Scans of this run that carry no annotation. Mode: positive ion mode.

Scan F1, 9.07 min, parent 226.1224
MZ;rel. int.
84.9598;99
90.9767;999
91.0543;504
143.9968;50
148.0760;43
158.9643;74
161.9696;55
162.0076;156
181.1011;49
226.1222;81

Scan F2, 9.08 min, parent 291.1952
MZ;rel. int.
95.0856;77
107.0856;71
119.0855;58
121.1012;55
133.1012;136
145.1012;122
161.0963;72
171.1166;64
173.1319;76
175.1120;70
213.1635;71
215.1440;68
223.0719;70
229.1589;136
231.1741;253
246.1859;139
254.2482;237
255.1746;115
273.1504;68
273.1847;999
274.1871;254
291.1945;592

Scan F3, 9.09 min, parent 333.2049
MZ;rel. int.
81.0702;262
93.0699;98
95.0857;291
107.0855;247
109.1013;233
119.0856;404
121.1014;183
133.1014;187
135.0802;91
135.1168;181
137.0961;106
145.1013;169
159.1175;93
271.1693;198
273.1856;102
287.2012;211
298.1866;100
315.1589;138
315.1956;440
316.1982;90
317.1748;209
333.2050;999

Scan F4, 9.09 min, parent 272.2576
MZ;rel. int.
100.0758;759
101.0790;53
104.0707;33
231.1364;44
254.2477;131
255.2513;35
272.2583;999

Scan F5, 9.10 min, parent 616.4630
MZ;rel. int.
99.0805;44
101.0962;57
115.0753;214
117.0911;999
175.1330;465
233.1752;154
256.2630;284
257.2665;45
447.3444;79
581.0778;67

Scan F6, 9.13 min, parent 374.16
MZ;rel. int.
84.0809;326
118.0863;43
130.0863;999
131.0901;62

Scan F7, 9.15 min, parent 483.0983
MZ;rel. int.
130.0863;91
311.1974;40
337.1778;89
355.1883;999
356.1918;302
483.1010;171

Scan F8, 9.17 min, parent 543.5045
MZ;rel. int.
100.0757;209
272.2582;999
273.2616;191

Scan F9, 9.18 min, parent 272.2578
MZ;rel. int.
100.0757;761
101.0789;49
254.2476;78
272.2580;999

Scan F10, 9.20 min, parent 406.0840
MZ;rel. int.
135.0804;44
246.1466;225
278.1721;999
279.1762;229
389.1930;70

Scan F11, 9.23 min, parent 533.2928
MZ;rel. int.
81.0703;49
95.0489;52
140.0682;64
207.2545;43
347.0948;184
533.2934;999

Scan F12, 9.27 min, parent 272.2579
MZ;rel. int.
100.0757;760
101.0790;49
254.2479;83
272.2583;999

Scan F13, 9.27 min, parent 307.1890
MZ;rel. int.
81.0699;86
95.0856;71
107.0855;75
109.1013;80
119.0854;153
121.1015;81
123.1168;88
133.1009;207
135.0811;66
147.1169;87
159.1168;215
161.1326;83
173.1318;69
177.1273;82
231.1378;177
233.1539;67
247.1694;77
271.1692;149
273.1840;182
289.1797;348
291.1939;159
307.1897;999

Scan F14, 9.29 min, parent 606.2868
MZ;rel. int.
113.0598;999
135.0804;148
173.0965;188
209.1169;175

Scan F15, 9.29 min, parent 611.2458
MZ;rel. int.
113.0598;761
130.0863;92
539.2274;152
540.2291;33
611.2464;999

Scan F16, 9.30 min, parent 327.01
MZ;rel. int.
98.9843;999
174.9923;184
292.1883;188

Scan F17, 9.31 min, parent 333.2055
MZ;rel. int.
81.0702;224
93.0701;178
95.0856;258
98.9843;259
107.0858;272
109.1014;201
111.0806;183
119.0855;174
121.1010;205
123.0805;182
133.1011;209
145.1014;268
161.0963;178
163.1121;179
171.1171;234
213.1277;197
287.1995;222
297.1847;218
315.1954;426
316.1989;228
317.1750;250
333.2051;999

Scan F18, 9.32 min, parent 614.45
MZ;rel. int.
87.0439;49
87.0811;42
97.0648;190
115.0754;999
117.0911;481
157.9935;46
175.1325;170
447.3456;77

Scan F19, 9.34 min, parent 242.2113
MZ;rel. int.
79.0545;36
81.0702;164
83.0857;115
91.0543;34
93.0700;105
95.0857;263
97.0649;41
97.1014;48
105.0700;36
107.0857;59
109.1013;168
111.0804;35
119.0857;79
133.1012;87
147.1169;50
175.1482;125
192.1746;37
193.1587;42
210.1854;272
211.1887;54
225.1850;119
242.2117;999

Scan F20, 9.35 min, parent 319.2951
MZ;rel. int.
95.0856;51
175.1485;44
210.1854;178
242.2116;999
243.2149;225
255.2430;76

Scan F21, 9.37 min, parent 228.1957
MZ;rel. int.
81.0701;428
83.0857;383
93.0700;125
95.0856;999
96.0889;79
97.0649;84
97.1012;286
105.0699;76
109.1012;658
111.0804;114
119.0856;190
123.1168;84
133.1012;235
137.0960;83
147.1168;118
149.1326;87
151.1482;120
175.1482;698
176.1516;131
193.1587;298
211.1697;85
228.1961;138

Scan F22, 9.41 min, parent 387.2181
MZ;rel. int.
81.0705;64
89.0597;57
91.0544;51
95.0853;75
99.0616;47
105.0700;64
107.0492;61
107.0859;60
109.1010;95
115.0869;87
123.0803;58
133.1012;66
135.1443;55
147.1174;58
157.1013;100
159.1173;52
171.1167;52
347.1854;113
347.2221;61
387.2181;999

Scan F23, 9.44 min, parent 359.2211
MZ;rel. int.
81.0701;127
93.0700;132
95.0856;141
105.0700;149
107.0857;133
119.0856;131
129.0183;147
131.0854;162
143.0854;154
150.0912;135
157.1016;143
169.1012;118
171.1166;191
183.1168;145
197.1326;161
211.1483;221
215.1441;134
229.1590;118
241.1585;120
281.1896;140
299.1995;286
359.2204;999

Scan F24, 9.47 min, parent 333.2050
MZ;rel. int.
93.0698;146
95.0855;175
105.0335;624
105.0701;169
107.0856;179
109.0650;150
119.0854;180
131.0856;153
133.1011;150
145.1012;155
149.0960;301
159.1167;141
171.1167;145
269.1892;140
271.1692;165
287.1995;240
297.1839;152
314.9833;216
315.1951;288
316.1971;143
317.1750;586
333.2045;999

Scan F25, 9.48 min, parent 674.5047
MZ;rel. int.
99.0806;48
101.0961;52
115.0753;139
117.0910;999
118.0943;63
175.1329;377
233.1746;128
447.3457;82

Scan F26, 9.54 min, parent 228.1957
MZ;rel. int.
81.0701;401
83.0857;330
93.0699;118
95.0856;999
96.0889;77
97.0646;85
97.1012;283
107.0857;78
109.1012;615
111.0806;114
119.0856;155
123.1167;85
133.1012;191
137.0963;96
147.1169;112
149.1326;85
151.1484;87
175.1482;683
176.1516;121
193.1586;249
211.1693;91
228.1967;124

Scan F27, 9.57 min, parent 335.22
MZ;rel. int.
81.0701;268
93.0701;142
95.0858;294
105.0699;142
107.0856;332
109.1012;403
119.0856;247
121.1012;235
123.0807;240
133.1010;316
135.0809;137
145.1013;130
159.1170;358
163.1118;131
273.1850;310
291.1935;217
299.2004;248
301.1802;134
317.1779;144
317.2122;278
319.2259;239
335.2213;999

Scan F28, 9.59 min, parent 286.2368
MZ;rel. int.
81.0700;321
83.0856;330
93.0699;104
95.0855;749
97.0648;92
97.1012;275
109.1012;552
111.0804;107
119.0854;185
133.1011;217
135.1167;83
137.0960;96
147.1167;127
151.1481;140
175.1481;916
176.1514;180
193.1586;583
194.1619;119
210.1852;274
211.1696;253
228.1958;999
229.1991;196

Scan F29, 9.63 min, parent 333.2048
MZ;rel. int.
81.0700;131
95.0855;207
107.0855;172
109.1013;173
119.0857;120
121.1012;74
133.1013;69
135.1173;66
145.1011;129
159.1168;77
173.1325;113
185.1324;63
255.1736;131
269.1895;72
287.2004;209
288.2033;64
297.1839;118
298.2739;177
315.1950;361
316.1981;123
317.2095;72
333.2019;999

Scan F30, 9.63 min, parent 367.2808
MZ;rel. int.
87.0264;83
197.2012;631
198.2047;107
281.2582;999
282.2618;219
352.1826;44
367.2807;654

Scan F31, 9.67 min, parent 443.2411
MZ;rel. int.
323.1978;190
324.2008;80
383.2195;999
384.2232;331
402.2337;98
443.2438;135

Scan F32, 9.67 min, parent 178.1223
MZ;rel. int.
91.0543;154
119.0493;495
120.0526;57
150.0267;47
160.1122;71
178.1227;999

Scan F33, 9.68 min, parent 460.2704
MZ;rel. int.
107.0855;78
119.0856;999
120.0889;116
135.0804;243
315.1953;40
415.2120;46

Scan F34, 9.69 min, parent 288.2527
MZ;rel. int.
88.0758;505
106.0863;999
107.0896;52
227.2007;218
228.2040;45
288.2528;133

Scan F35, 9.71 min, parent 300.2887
MZ;rel. int.
86.0602;65
100.0757;165
282.2788;999
283.2820;281
300.2893;310

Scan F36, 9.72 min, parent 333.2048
MZ;rel. int.
81.0698;198
95.0855;263
105.0699;97
107.0853;189
109.1012;193
119.0852;169
121.1012;241
123.0804;278
131.0857;158
135.1169;170
137.0958;193
145.1008;157
149.0960;96
161.0959;162
177.1267;98
213.1270;145
271.1696;290
275.2005;411
287.1999;163
315.1970;288
317.2111;157
333.2055;999

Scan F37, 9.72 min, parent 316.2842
MZ;rel. int.
88.0758;999
89.0791;57
106.0863;244
255.2317;437
256.2351;107
281.2089;247
316.2854;289

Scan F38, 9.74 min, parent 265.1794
MZ;rel. int.
81.0699;10
87.0442;46
91.0544;8
95.0855;10
107.0856;10
109.1012;10
121.1014;8
128.9533;10
129.9878;28
135.0440;46
147.1161;9
159.1179;8
163.1116;25
187.1481;10
191.1068;79
196.1121;11
209.1171;109
219.1744;70
224.0921;18
247.1694;24
248.1070;30
265.1797;999

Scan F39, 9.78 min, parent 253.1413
MZ;rel. int.
83.0856;60
105.0335;82
175.0753;914
176.0790;157
184.8886;54
207.0802;118
211.0941;95
220.0878;53
235.1118;999
236.1150;272
253.1414;693

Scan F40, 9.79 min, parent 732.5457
MZ;rel. int.
99.0805;57
101.0961;49
115.0753;149
117.0910;999
118.0943;59
175.1329;410
233.1747;139
447.3466;89

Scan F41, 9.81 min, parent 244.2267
MZ;rel. int.
81.0700;118
83.0857;126
85.1012;257
95.0855;424
96.0888;60
97.1011;48
107.9665;56
109.1011;271
123.1166;54
183.1743;120
226.2166;257
227.2006;978
228.2039;237
244.2270;999

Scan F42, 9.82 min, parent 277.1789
MZ;rel. int.
81.0700;424
93.0697;165
95.0856;368
107.0855;154
109.1011;262
119.0854;86
121.1013;175
123.1169;122
133.1011;93
135.1166;145
145.1013;107
147.1170;95
149.1326;138
161.1329;84
163.1486;116
173.1329;119
179.1073;109
235.1691;757
236.1751;163
243.2109;176
261.2212;251
277.1792;999

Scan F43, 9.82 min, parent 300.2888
MZ;rel. int.
100.0757;759
101.0789;47
104.0705;32
282.2786;94
300.2890;999

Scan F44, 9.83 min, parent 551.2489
MZ;rel. int.
230.9934;53
249.0043;49
325.2348;999
326.2383;227
551.2450;124

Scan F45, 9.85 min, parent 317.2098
MZ;rel. int.
81.0701;231
93.0699;190
95.0856;244
105.0696;198
107.0855;999
109.1010;247
113.0597;232
119.0855;244
121.1011;428
135.1168;195
145.1012;252
147.1166;598
159.1170;204
163.1119;201
165.1276;630
171.1166;194
173.1327;210
175.1118;267
273.1851;189
273.2213;155
301.1791;201
301.2161;618

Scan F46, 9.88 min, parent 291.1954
MZ;rel. int.
87.0442;45
95.0855;47
107.0855;53
109.0650;47
109.1011;43
113.0598;56
119.0854;50
121.1012;41
123.0804;81
135.0802;128
151.0758;75
173.1328;49
191.1431;999
192.1461;175
233.1536;47
273.1841;58
291.1942;399

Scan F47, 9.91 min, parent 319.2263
MZ;rel. int.
81.0702;349
87.0443;152
93.0700;285
95.0492;161
95.0855;321
107.0854;323
109.1013;541
119.0853;368
121.1008;480
133.1012;266
135.1164;166
145.1010;292
147.1164;341
159.1170;320
161.0962;368
173.1323;255
184.8888;348
245.1529;326
273.2204;268
301.2149;374
303.1951;166
319.2257;999

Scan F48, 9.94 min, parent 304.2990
MZ;rel. int.
91.0542;471
92.0576;38
212.2373;269
213.2406;52
304.2993;999

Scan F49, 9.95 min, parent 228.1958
MZ;rel. int.
81.0701;444
83.0857;413
85.0648;105
90.9766;106
93.0701;123
95.0856;999
97.0648;99
97.1013;305
109.1013;707
111.0805;135
119.0855;200
119.9752;90
123.1168;100
130.1590;176
133.1012;226
147.1169;120
151.1481;106
163.9646;116
175.1482;694
193.1587;299
211.1279;88
228.1970;140

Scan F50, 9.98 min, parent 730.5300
MZ;rel. int.
87.0441;114
97.0648;208
115.0754;999
116.0786;43
117.0910;325
175.1328;135
323.1591;234
447.3433;70
459.1338;44

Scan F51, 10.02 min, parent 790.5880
MZ;rel. int.
99.0805;48
101.0961;44
115.0754;148
117.0910;999
118.0943;73
175.1329;395
233.1747;136
447.3471;88

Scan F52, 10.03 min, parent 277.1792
MZ;rel. int.
147.0440;694
148.0474;78
165.0547;999
166.0581;121
203.1065;194
221.1173;459
222.1206;82
259.1690;44

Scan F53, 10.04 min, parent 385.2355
MZ;rel. int.
226.1806;63
325.2137;999
326.2170;297
385.2359;475

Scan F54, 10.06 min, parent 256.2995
MZ;rel. int.
81.0701;11
88.0758;6
95.0855;14
109.1011;12
123.1169;11
169.1016;5
175.1485;6
197.1322;11
203.1430;6
211.1480;10
239.1438;16
256.2998;999

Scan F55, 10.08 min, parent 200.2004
MZ;rel. int.
83.0857;9
88.0758;175
89.0789;7
90.9767;7
100.0756;9
102.0913;102
103.0946;8
116.1070;33
128.1431;8
130.1225;10
200.2008;999

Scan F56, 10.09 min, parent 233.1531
MZ;rel. int.
105.0336;999
105.0698;124
119.0855;88
121.1010;92
124.0866;91
131.0857;83
145.1012;47
149.0598;89
163.0756;81
173.0965;41
173.1327;45
178.1221;114
187.1481;92
197.1332;43
215.1433;280
216.1469;40
233.1547;403

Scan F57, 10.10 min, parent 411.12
MZ;rel. int.
81.0702;48
95.0857;48
109.1014;41
343.1318;999
344.1346;250

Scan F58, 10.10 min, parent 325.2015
MZ;rel. int.
87.0443;50
95.0854;57
109.1014;71
111.0441;44
121.1013;50
153.0548;71
181.0494;65
209.1174;999
210.1208;182
237.1121;951
238.1155;147
269.1378;176
293.1749;72

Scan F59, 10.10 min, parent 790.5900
MZ;rel. int.
91.9258;41
115.0754;255
117.0911;999
175.1328;420
184.0720;51
233.1745;177
242.2836;124
343.1303;75
447.3495;44

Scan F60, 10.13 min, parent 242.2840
MZ;rel. int.
85.1013;164
86.1046;13
99.1168;7
242.2843;999

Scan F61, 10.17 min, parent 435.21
MZ;rel. int.
109.1011;43
115.0754;390
126.0221;60
146.9818;339
203.0443;65
221.0549;118
321.1435;999
322.1465;170

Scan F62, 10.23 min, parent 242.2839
MZ;rel. int.
85.1013;157
86.1046;13
242.2843;999

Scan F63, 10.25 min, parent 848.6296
MZ;rel. int.
99.0805;61
101.0961;50
115.0754;161
117.0910;999
118.0940;53
175.1329;393
233.1750;113
447.3466;78

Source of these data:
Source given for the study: environmental samples
Acquired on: Q Exactive
Study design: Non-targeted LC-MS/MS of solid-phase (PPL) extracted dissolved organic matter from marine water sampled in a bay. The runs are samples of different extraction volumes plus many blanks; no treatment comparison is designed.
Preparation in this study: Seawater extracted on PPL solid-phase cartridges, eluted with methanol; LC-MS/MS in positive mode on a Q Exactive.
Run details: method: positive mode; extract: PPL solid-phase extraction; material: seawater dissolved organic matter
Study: Marine DOM Hawaii K-Bay Survey
MassIVE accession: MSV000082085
